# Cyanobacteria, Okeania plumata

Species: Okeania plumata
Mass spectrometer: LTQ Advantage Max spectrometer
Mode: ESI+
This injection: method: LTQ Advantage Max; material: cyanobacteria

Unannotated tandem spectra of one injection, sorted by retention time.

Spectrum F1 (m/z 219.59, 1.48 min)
(84.058, 7); (84.950, 11); (129.988, 38); (145.059, 7); (155.980, 9); (174.101, 17); (190.798, 100); (191.824, 11); (197.073, 18); (201.138, 9); (203.111, 17); (211.222, 12); (214.181, 15); (214.837, 22)

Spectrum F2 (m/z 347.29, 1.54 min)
(244.118, 18); (255.160, 4); (257.030, 5); (258.247, 4); (269.142, 6); (270.112, 10); (279.133, 10); (288.176, 100); (289.214, 10); (296.222, 4); (314.103, 27); (317.105, 24); (332.057, 13); (335.227, 4)

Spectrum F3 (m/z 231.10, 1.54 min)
(72.010, 9); (129.981, 11); (162.958, 14); (168.813, 12); (172.036, 9); (174.944, 23); (186.925, 24); (198.889, 17); (202.933, 100); (205.071, 18); (207.886, 16); (212.937, 27); (218.854, 11); (220.792, 43)

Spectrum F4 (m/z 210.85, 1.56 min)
(97.972, 8); (141.016, 16); (148.012, 11); (157.057, 11); (162.863, 28); (168.807, 10); (181.096, 11); (183.113, 100); (193.056, 71); (200.094, 8); (200.796, 74); (202.782, 8); (203.772, 25); (205.775, 22)

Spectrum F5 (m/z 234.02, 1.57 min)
(86.044, 14); (94.096, 9); (104.996, 16); (131.013, 35); (166.880, 10); (174.083, 25); (187.168, 17); (197.849, 13); (203.915, 11); (213.895, 21); (218.917, 22); (225.136, 100); (225.875, 14); (231.859, 38)

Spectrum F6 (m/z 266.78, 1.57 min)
(150.096, 39); (166.086, 10); (208.849, 100); (221.156, 26); (230.172, 11); (235.162, 8); (242.722, 72); (244.880, 15); (247.844, 35); (248.808, 55); (251.819, 15); (255.014, 10); (256.151, 15); (257.142, 31)

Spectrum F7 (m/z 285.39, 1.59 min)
(225.201, 14); (240.252, 19); (241.293, 15); (255.975, 34); (256.983, 87); (262.866, 100); (263.790, 37); (267.315, 37); (269.825, 32); (275.921, 51); (276.783, 50); (279.080, 44); (279.974, 17); (281.890, 28)

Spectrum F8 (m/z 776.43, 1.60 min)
(719.897, 62); (728.347, 78); (737.670, 35); (748.813, 35); (753.849, 45); (757.465, 69); (758.123, 35); (759.972, 38); (761.039, 69); (764.118, 48); (767.133, 37); (768.698, 100); (770.737, 51); (774.442, 84)

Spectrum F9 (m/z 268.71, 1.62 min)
(136.118, 11); (208.765, 40); (210.953, 32); (212.794, 6); (237.169, 9); (245.088, 17); (245.917, 100); (247.190, 12); (248.159, 7); (251.063, 12); (253.093, 6); (254.776, 13); (257.153, 7); (258.010, 7)

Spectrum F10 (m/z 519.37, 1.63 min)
(449.531, 36); (474.827, 60); (481.985, 63); (484.211, 71); (490.501, 39); (495.758, 60); (497.990, 35); (500.474, 50); (501.245, 100); (503.183, 59); (504.206, 35); (507.011, 87); (509.491, 78); (510.574, 93)

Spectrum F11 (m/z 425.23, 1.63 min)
(318.911, 10); (336.835, 9); (346.985, 100); (366.006, 13); (378.465, 14); (379.147, 60); (393.036, 70); (395.471, 47); (396.436, 95); (401.980, 10); (410.182, 18); (413.728, 9); (414.700, 11); (415.661, 11)

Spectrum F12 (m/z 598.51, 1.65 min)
(509.170, 29); (530.346, 24); (547.223, 26); (551.977, 27); (558.498, 29); (561.640, 45); (563.412, 31); (565.834, 25); (580.138, 100); (581.587, 31); (583.081, 25); (584.508, 24); (585.634, 30); (589.251, 34)

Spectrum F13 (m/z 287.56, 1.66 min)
(182.125, 18); (218.790, 34); (219.971, 24); (228.090, 13); (256.074, 34); (257.140, 12); (258.941, 25); (263.821, 100); (264.850, 55); (268.935, 21); (270.154, 26); (276.245, 15); (278.244, 36); (279.228, 16)

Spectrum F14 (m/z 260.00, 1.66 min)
(111.922, 3); (146.997, 19); (201.182, 5); (216.119, 4); (227.967, 6); (232.223, 5); (235.998, 45); (236.729, 100); (242.050, 18); (243.164, 12); (244.227, 4); (249.216, 6); (249.950, 11); (251.190, 7)

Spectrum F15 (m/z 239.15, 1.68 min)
(83.974, 100); (143.029, 7); (155.021, 5); (160.930, 5); (172.888, 8); (178.956, 5); (190.863, 12); (196.840, 6); (202.782, 7); (215.927, 6); (220.970, 19); (233.055, 10); (233.884, 11); (235.217, 4)

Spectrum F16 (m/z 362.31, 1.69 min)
(275.191, 20); (303.254, 30); (322.945, 29); (326.152, 22); (338.910, 98); (343.186, 39); (344.212, 100); (347.841, 41); (350.739, 90); (351.676, 30); (353.028, 67); (353.916, 44); (356.065, 100); (360.050, 36)

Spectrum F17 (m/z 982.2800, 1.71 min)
(533.096, 13); (644.660, 79); (662.709, 20); (676.347, 26); (818.126, 25); (876.675, 31); (893.259, 13); (929.732, 35); (938.055, 12); (954.552, 100); (958.390, 42); (963.822, 21); (966.051, 39); (968.372, 26)

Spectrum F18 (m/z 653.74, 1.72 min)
(563.437, 20); (567.385, 26); (607.745, 23); (608.552, 20); (612.257, 47); (617.780, 42); (618.773, 26); (621.017, 29); (623.618, 28); (635.162, 55); (636.101, 45); (637.195, 28); (638.288, 100); (640.829, 20)

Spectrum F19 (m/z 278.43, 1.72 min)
(158.798, 26); (220.860, 27); (246.204, 48); (249.759, 29); (250.955, 56); (254.067, 24); (254.893, 100); (255.922, 71); (256.925, 33); (260.133, 73); (261.184, 27); (268.977, 76); (270.297, 55); (273.248, 57)

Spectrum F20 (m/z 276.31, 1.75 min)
(182.166, 10); (186.977, 8); (216.107, 8); (231.049, 8); (231.996, 5); (248.810, 9); (252.748, 100); (258.179, 16); (259.052, 9); (261.028, 6); (261.950, 17); (267.137, 22); (267.832, 10); (273.274, 8)

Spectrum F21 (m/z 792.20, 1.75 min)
(471.139, 35); (478.962, 24); (542.996, 23); (704.847, 60); (718.303, 46); (721.969, 71); (725.538, 30); (745.821, 46); (760.719, 96); (761.325, 24); (762.606, 86); (767.859, 100); (779.303, 47); (783.277, 38)

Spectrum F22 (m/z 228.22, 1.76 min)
(95.900, 4); (123.880, 2); (142.035, 100); (182.198, 2); (200.134, 9); (213.749, 3); (218.834, 7)

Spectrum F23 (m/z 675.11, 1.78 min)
(361.714, 50); (412.823, 40); (614.834, 92); (615.587, 100); (618.492, 51); (622.099, 51); (637.234, 41); (638.081, 59); (644.114, 80); (650.397, 75); (652.295, 52); (653.931, 80); (656.955, 67); (657.871, 77)

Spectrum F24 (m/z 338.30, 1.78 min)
(109.049, 4); (121.120, 4); (123.124, 4); (135.103, 6); (139.027, 5); (149.127, 5); (163.168, 5); (177.213, 4); (184.118, 6); (198.078, 4); (226.210, 4); (268.213, 5); (303.327, 68); (321.187, 100)

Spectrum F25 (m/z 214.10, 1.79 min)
(140.068, 19); (141.014, 88); (142.092, 42); (152.145, 3); (157.977, 7); (167.996, 100); (170.147, 5); (190.914, 3); (196.108, 4)

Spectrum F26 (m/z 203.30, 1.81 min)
(60.037, 11); (85.891, 100); (115.872, 15); (129.047, 6); (132.031, 34); (142.887, 7); (144.004, 8); (157.147, 77); (173.016, 13); (174.875, 59); (179.947, 14); (184.944, 26); (191.857, 6); (193.866, 14)

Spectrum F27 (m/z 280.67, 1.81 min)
(135.943, 28); (136.976, 19); (198.988, 43); (199.947, 12); (208.853, 17); (216.012, 24); (220.972, 16); (254.727, 12); (257.710, 19); (262.088, 100); (263.219, 30); (265.786, 14); (269.186, 17); (270.100, 22)

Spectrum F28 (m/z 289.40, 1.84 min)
(208.108, 30); (215.268, 22); (230.254, 43); (248.743, 22); (257.099, 92); (261.025, 45); (265.870, 63); (266.812, 20); (270.986, 35); (272.130, 66); (274.027, 100); (274.954, 77); (277.169, 34); (279.843, 30)

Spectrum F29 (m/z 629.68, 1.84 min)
(532.790, 100); (582.238, 50); (583.138, 45); (584.294, 46); (589.994, 75); (599.867, 60); (601.311, 80); (602.242, 59); (604.639, 52); (606.563, 65); (607.462, 44); (609.985, 59); (612.244, 56); (614.550, 44)

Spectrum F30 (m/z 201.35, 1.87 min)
(59.902, 14); (124.007, 17); (132.963, 11); (142.039, 24); (143.058, 32); (157.095, 9); (159.138, 16); (168.979, 11); (172.920, 11); (182.989, 29); (184.114, 100); (190.116, 32); (193.037, 20); (195.934, 10)

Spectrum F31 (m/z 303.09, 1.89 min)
(97.018, 21); (101.939, 29); (130.066, 62); (145.940, 16); (148.028, 100); (180.186, 17); (198.086, 30); (216.037, 41); (244.066, 82); (257.112, 31); (284.300, 24); (285.015, 44); (288.150, 50); (293.718, 30)

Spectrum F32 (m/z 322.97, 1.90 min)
(161.067, 4); (187.032, 3); (277.132, 18); (293.235, 2); (299.730, 100); (314.007, 4); (315.909, 4); (317.235, 4)

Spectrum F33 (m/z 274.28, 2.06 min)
(119.952, 5); (127.053, 2); (157.132, 3); (173.056, 2); (184.887, 100); (200.988, 3); (246.163, 7); (250.800, 17); (254.038, 2); (256.159, 9); (259.234, 7); (260.885, 3); (264.994, 21); (266.001, 7)

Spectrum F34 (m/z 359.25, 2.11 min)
(171.019, 7); (189.081, 52); (225.072, 7); (227.125, 17); (269.928, 44); (327.028, 19); (327.800, 7); (334.825, 8); (336.857, 53); (337.779, 12); (341.121, 7); (342.217, 8); (349.703, 100); (350.385, 43)

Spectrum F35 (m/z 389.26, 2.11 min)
(173.106, 19); (189.093, 79); (200.941, 33); (255.134, 4); (299.930, 100); (328.835, 4); (354.002, 5); (366.991, 12); (368.405, 8); (371.139, 16); (372.160, 5); (373.105, 3); (379.875, 16); (386.455, 4)

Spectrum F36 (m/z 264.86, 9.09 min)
(84.994, 18); (113.851, 11); (135.051, 12); (147.000, 29); (165.995, 18); (194.178, 52); (207.110, 49); (209.139, 37); (214.969, 33); (223.181, 18); (240.118, 30); (247.217, 100); (249.152, 22); (261.180, 31)

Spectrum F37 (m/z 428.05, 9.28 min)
(190.959, 24); (306.943, 29); (326.092, 100); (361.343, 35); (369.834, 18); (393.453, 40); (395.361, 24); (406.125, 26); (408.054, 34); (410.138, 18); (411.478, 22); (416.675, 17); (418.195, 27); (419.323, 49)

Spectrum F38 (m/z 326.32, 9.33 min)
(224.038, 3); (232.199, 52); (240.963, 24); (269.014, 100); (290.263, 3)

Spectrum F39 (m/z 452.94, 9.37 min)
(249.095, 67); (284.740, 9); (316.986, 7); (341.240, 6); (351.042, 7); (353.192, 9); (356.408, 18); (397.107, 23); (397.715, 15); (398.386, 100); (399.055, 8); (433.269, 7); (441.261, 9); (444.743, 7)

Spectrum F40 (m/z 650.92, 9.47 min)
(422.963, 51); (468.281, 29); (546.726, 39); (560.395, 30); (567.833, 39); (569.381, 100); (578.194, 53); (582.712, 28); (586.047, 38); (614.948, 32); (615.659, 66); (624.786, 45); (632.898, 47); (641.958, 62)

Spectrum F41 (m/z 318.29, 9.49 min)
(159.035, 3); (176.933, 4); (232.841, 5); (233.805, 2); (261.092, 100); (282.244, 5); (288.758, 18); (289.829, 4)

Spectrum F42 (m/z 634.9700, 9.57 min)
(289.158, 17); (317.188, 21); (333.415, 18); (402.998, 15); (431.057, 100); (544.274, 11); (560.531, 15); (570.263, 30); (590.001, 15); (591.210, 12); (594.226, 28); (602.550, 33); (619.609, 15); (626.118, 42)

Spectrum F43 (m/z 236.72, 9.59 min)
(105.048, 5); (106.140, 16); (120.119, 100); (134.169, 5); (165.142, 35); (193.850, 58); (209.110, 19); (214.102, 6); (218.222, 7); (219.107, 11); (219.939, 94)

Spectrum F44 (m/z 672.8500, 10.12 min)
(468.507, 34); (485.682, 27); (525.692, 27); (542.199, 19); (566.219, 20); (577.067, 24); (583.444, 40); (617.542, 69); (618.424, 100); (650.873, 23); (654.246, 67); (655.877, 49); (656.625, 30); (663.810, 36)

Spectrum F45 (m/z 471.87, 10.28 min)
(225.188, 22); (340.967, 23); (369.837, 36); (399.003, 22); (412.074, 47); (413.436, 58); (419.251, 65); (427.474, 100); (449.981, 30); (453.683, 49); (454.740, 82); (459.529, 26); (462.495, 78); (463.500, 64)

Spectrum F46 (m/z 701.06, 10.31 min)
(249.142, 5); (382.809, 2); (403.084, 11); (475.144, 100); (497.090, 8); (629.077, 19); (682.395, 3); (683.614, 2)

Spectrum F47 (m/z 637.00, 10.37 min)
(288.799, 24); (289.865, 29); (316.811, 9); (317.792, 11); (333.328, 9); (334.358, 24); (335.396, 41); (403.492, 23); (430.842, 33); (431.852, 100); (433.090, 23); (447.745, 10); (619.424, 20); (627.349, 9)

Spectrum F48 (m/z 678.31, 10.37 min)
(442.383, 62); (517.040, 64); (530.064, 60); (604.881, 63); (625.410, 68); (633.252, 58); (642.009, 62); (646.435, 79); (648.074, 57); (650.883, 88); (657.559, 68); (661.658, 100); (664.394, 83); (668.425, 61)

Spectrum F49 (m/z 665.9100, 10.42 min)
(500.095, 32); (502.228, 36); (542.386, 34); (550.498, 51); (585.694, 38); (605.851, 31); (612.948, 29); (616.938, 33); (621.940, 28); (630.482, 39); (634.227, 35); (643.880, 34); (648.550, 100); (653.460, 32)

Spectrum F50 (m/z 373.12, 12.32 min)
(171.116, 5); (188.969, 8); (228.872, 5); (271.257, 4); (275.253, 100); (287.287, 13); (293.089, 33); (296.012, 9); (329.044, 7); (337.396, 6); (341.208, 7); (345.656, 15); (354.046, 8); (355.286, 28)

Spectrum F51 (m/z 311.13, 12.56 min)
(129.038, 5); (138.820, 3); (179.189, 6); (233.052, 3); (241.306, 3); (256.171, 7); (275.188, 16); (292.975, 100); (295.991, 3); (305.679, 15); (308.362, 7)

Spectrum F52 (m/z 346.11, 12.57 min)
(173.154, 56); (235.257, 48); (252.772, 89); (261.237, 28); (264.223, 8); (265.286, 21); (279.212, 14); (288.152, 6); (293.067, 21); (302.218, 8); (303.227, 10); (333.726, 28); (337.047, 100); (337.713, 26)

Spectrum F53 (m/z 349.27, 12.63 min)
(194.823, 9); (206.966, 11); (233.295, 33); (251.227, 24); (279.195, 61); (281.831, 6); (282.969, 5); (291.034, 8); (293.056, 5); (313.267, 9); (317.163, 11); (331.167, 100); (332.108, 5); (339.787, 55)

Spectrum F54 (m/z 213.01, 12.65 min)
(125.013, 4); (135.181, 9); (136.975, 24); (139.129, 5); (142.942, 8); (149.079, 16); (150.941, 25); (153.185, 8); (155.165, 8); (156.076, 20); (157.019, 10); (168.154, 18); (177.230, 8); (195.005, 100)

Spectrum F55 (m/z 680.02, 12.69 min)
(331.262, 2); (332.717, 5); (350.062, 3); (351.159, 100); (352.301, 23); (368.377, 9); (563.062, 3); (564.243, 4); (566.449, 4); (603.095, 3); (643.393, 8); (649.855, 2); (661.309, 20); (662.345, 6)

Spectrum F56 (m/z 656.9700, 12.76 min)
(328.203, 100); (373.298, 60); (425.518, 14); (491.402, 15); (524.224, 34); (525.212, 56); (526.301, 28); (540.500, 25); (552.446, 22); (572.308, 18); (582.851, 45); (638.275, 22); (639.522, 42); (647.729, 23)

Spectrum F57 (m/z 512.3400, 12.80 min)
(212.871, 23); (257.280, 23); (275.292, 100); (293.126, 75); (310.873, 15); (348.077, 80); (348.736, 47); (435.906, 14); (454.052, 21); (473.756, 11); (479.396, 14); (494.192, 95); (495.154, 25); (496.456, 10)

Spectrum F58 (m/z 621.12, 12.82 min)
(293.065, 29); (443.162, 27); (454.998, 30); (521.459, 28); (549.473, 52); (563.689, 63); (567.558, 36); (572.012, 66); (593.305, 35); (598.472, 70); (602.205, 29); (603.287, 38); (604.178, 100); (618.758, 27)

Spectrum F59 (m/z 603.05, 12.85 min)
(273.272, 17); (275.318, 20); (409.654, 15); (461.493, 14); (487.592, 16); (512.962, 15); (520.463, 14); (527.648, 21); (538.516, 16); (552.352, 15); (566.187, 16); (567.565, 98); (584.872, 100); (585.571, 57)

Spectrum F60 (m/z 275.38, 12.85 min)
(105.006, 26); (131.080, 16); (133.005, 36); (145.018, 31); (146.980, 40); (159.027, 53); (161.025, 31); (171.129, 15); (173.112, 39); (183.102, 17); (197.197, 19); (229.215, 19); (239.120, 46); (257.162, 100)

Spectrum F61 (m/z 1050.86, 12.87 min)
(507.372, 43); (722.331, 56); (726.117, 33); (879.053, 39); (897.562, 74); (929.347, 53); (938.528, 35); (984.039, 29); (987.384, 72); (990.520, 30); (993.628, 29); (1025.383, 67); (1033.029, 100); (1037.329, 49)

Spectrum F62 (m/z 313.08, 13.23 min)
(91.030, 11); (149.098, 46); (177.218, 8); (201.041, 7); (204.813, 100); (237.858, 5); (239.281, 2); (245.271, 7); (249.237, 8); (255.227, 7); (277.072, 4); (285.047, 12); (294.782, 30); (304.739, 26)

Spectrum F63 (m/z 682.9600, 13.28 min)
(351.329, 13); (353.156, 100); (368.818, 38); (369.728, 54); (490.259, 14); (519.140, 20); (543.130, 19); (565.409, 60); (566.304, 20); (608.136, 39); (616.568, 16); (617.313, 30); (647.070, 78); (665.411, 81)

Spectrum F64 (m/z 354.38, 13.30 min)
(102.979, 9); (163.081, 13); (174.858, 21); (177.106, 17); (195.971, 9); (226.230, 12); (235.169, 14); (236.115, 32); (241.182, 4); (254.166, 18); (318.280, 10); (335.728, 24); (336.386, 100); (337.205, 4)

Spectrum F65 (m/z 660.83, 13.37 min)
(301.147, 20); (452.860, 23); (455.456, 35); (468.042, 28); (504.460, 40); (572.146, 31); (591.688, 25); (594.229, 45); (595.155, 30); (596.302, 43); (622.638, 49); (632.212, 30); (638.675, 100); (649.408, 40)

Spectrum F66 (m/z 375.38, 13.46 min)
(191.047, 3); (207.014, 6); (217.002, 6); (219.264, 4); (257.118, 50); (258.183, 4); (259.086, 38); (275.249, 28); (276.710, 15); (305.258, 50); (339.283, 8); (347.199, 7); (357.274, 100); (358.314, 5)

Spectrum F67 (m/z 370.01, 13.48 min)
(107.974, 8); (228.899, 18); (250.944, 9); (252.290, 8); (267.887, 27); (268.711, 100); (269.814, 14); (285.170, 10); (346.003, 8); (348.401, 10); (349.807, 13); (363.794, 12); (364.662, 8); (367.849, 29)

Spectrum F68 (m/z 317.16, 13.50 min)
(139.109, 7); (169.144, 6); (173.092, 4); (182.991, 5); (203.082, 8); (205.194, 6); (211.247, 5); (229.198, 16); (253.100, 5); (257.125, 4); (263.150, 11); (271.203, 5); (281.305, 34); (299.171, 100)

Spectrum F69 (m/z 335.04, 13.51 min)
(166.901, 13); (175.129, 7); (215.148, 6); (223.117, 7); (243.008, 4); (247.138, 4); (252.080, 6); (288.714, 13); (299.226, 56); (303.334, 6); (317.122, 100); (323.257, 17); (326.275, 5); (328.963, 10)

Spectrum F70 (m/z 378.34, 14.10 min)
(137.997, 59); (194.098, 15); (245.271, 5); (259.135, 2); (260.236, 4); (263.252, 32); (281.150, 46); (342.167, 12); (360.192, 100)

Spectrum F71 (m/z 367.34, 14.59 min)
(195.134, 58); (235.233, 3); (249.211, 38); (267.127, 32); (301.293, 4); (317.238, 10); (323.177, 6); (328.789, 4); (331.313, 85); (335.345, 25); (337.352, 22); (342.121, 4); (349.241, 100); (351.362, 8)

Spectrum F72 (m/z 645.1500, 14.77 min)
(334.260, 100); (350.780, 19); (495.093, 21); (504.789, 13); (540.455, 19); (546.257, 13); (566.516, 20); (576.522, 18); (581.434, 40); (600.070, 15); (609.515, 19); (626.769, 34); (627.481, 39); (628.083, 14)

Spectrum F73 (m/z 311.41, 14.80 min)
(162.859, 10); (167.016, 9); (191.942, 6); (225.014, 11); (257.259, 28); (266.166, 13); (275.110, 31); (293.206, 100); (294.189, 9); (295.329, 3)

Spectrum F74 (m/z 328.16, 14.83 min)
(275.316, 53); (293.131, 100); (310.336, 7)

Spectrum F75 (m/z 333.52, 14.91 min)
(148.937, 3); (193.143, 4); (263.120, 81); (264.149, 10); (315.177, 100); (316.337, 33); (324.110, 6)

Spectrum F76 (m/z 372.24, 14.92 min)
(113.966, 14); (115.967, 6); (195.141, 3); (200.156, 6); (210.139, 5); (226.060, 8); (238.121, 3); (239.915, 3); (256.182, 10); (257.143, 3); (336.297, 3); (338.278, 100); (347.661, 4); (354.079, 69)

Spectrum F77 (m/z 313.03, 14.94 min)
(149.150, 16); (175.057, 6); (178.925, 11); (184.917, 5); (203.945, 11); (204.857, 100); (226.258, 5); (238.105, 7); (245.136, 7); (281.346, 17); (288.250, 6); (293.702, 7); (294.364, 29); (295.233, 36)

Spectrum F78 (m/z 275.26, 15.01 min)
(104.963, 21); (119.004, 23); (131.035, 15); (133.095, 38); (145.060, 49); (147.059, 47); (158.973, 62); (161.103, 41); (171.049, 26); (173.067, 48); (197.100, 18); (229.256, 19); (239.259, 50); (257.257, 100)

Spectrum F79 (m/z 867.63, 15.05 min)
(498.422, 24); (508.474, 9); (548.364, 23); (565.395, 100); (566.437, 32); (576.349, 19); (581.435, 19); (590.525, 10); (633.357, 10); (651.505, 76); (652.620, 18); (765.591, 33); (766.667, 20); (849.405, 11)

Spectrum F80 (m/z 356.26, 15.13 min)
(116.006, 29); (153.978, 11); (181.802, 7); (195.207, 11); (200.081, 100); (223.137, 26); (228.076, 4); (338.079, 58)

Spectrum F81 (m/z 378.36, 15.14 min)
(137.995, 16); (188.053, 7); (193.946, 4); (221.986, 100); (231.937, 6); (250.226, 2); (263.124, 6); (281.153, 14); (360.201, 8)

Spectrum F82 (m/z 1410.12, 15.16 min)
(769.265, 30); (791.423, 27); (932.355, 26); (1137.156, 40); (1246.530, 32); (1273.545, 47); (1292.025, 47); (1322.747, 92); (1348.594, 36); (1350.637, 43); (1357.113, 24); (1370.425, 100); (1391.490, 32); (1396.159, 44)

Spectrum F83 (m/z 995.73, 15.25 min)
(640.469, 18); (652.366, 13); (697.507, 14); (753.668, 12); (767.631, 100); (768.586, 40); (836.653, 12); (846.455, 15); (864.427, 10); (881.479, 12); (882.547, 62); (883.691, 23); (977.558, 80); (978.656, 43)

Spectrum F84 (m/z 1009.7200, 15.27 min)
(652.475, 14); (654.534, 21); (669.543, 45); (711.474, 29); (741.475, 16); (767.550, 76); (768.693, 23); (838.602, 19); (860.544, 40); (861.569, 14); (878.518, 30); (895.651, 16); (991.570, 100); (992.566, 51)

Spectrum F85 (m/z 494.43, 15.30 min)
(238.303, 19); (271.987, 94); (353.927, 24); (355.439, 23); (358.410, 23); (390.366, 43); (396.449, 18); (401.489, 15); (408.982, 15); (427.257, 28); (449.343, 18); (476.403, 100); (480.547, 15); (485.474, 99)

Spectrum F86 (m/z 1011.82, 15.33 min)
(654.525, 16); (655.521, 17); (669.416, 16); (670.534, 34); (712.558, 18); (767.589, 15); (768.641, 53); (769.607, 21); (861.543, 22); (862.626, 15); (879.437, 26); (992.541, 100); (993.553, 68); (994.573, 16)

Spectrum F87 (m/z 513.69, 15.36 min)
(299.192, 6); (392.463, 36); (396.193, 3); (405.463, 10); (427.877, 15); (428.919, 3); (438.715, 9); (439.363, 7); (440.057, 4); (447.784, 100); (448.550, 66); (469.242, 4); (504.564, 71); (505.500, 9)

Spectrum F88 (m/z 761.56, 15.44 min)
(482.814, 2); (564.507, 5); (582.305, 13); (697.488, 100); (698.545, 34)

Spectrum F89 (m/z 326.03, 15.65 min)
(97.024, 14); (102.015, 65); (122.876, 25); (128.170, 11); (133.066, 19); (146.978, 9); (179.136, 25); (189.206, 34); (202.230, 13); (262.800, 23); (264.267, 16); (270.290, 27); (280.090, 41); (308.289, 100)

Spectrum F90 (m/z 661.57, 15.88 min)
(333.176, 32); (334.194, 6); (335.311, 6); (349.260, 10); (350.651, 5); (351.276, 36); (352.416, 7); (527.397, 6); (545.410, 27); (563.465, 12); (591.398, 12); (625.361, 5); (643.424, 100); (644.571, 25)

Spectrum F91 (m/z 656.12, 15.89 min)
(326.158, 35); (436.486, 16); (499.128, 19); (515.247, 22); (524.287, 26); (533.506, 25); (550.171, 30); (553.894, 19); (590.880, 39); (595.295, 19); (619.803, 28); (637.660, 84); (638.385, 100); (639.259, 26)
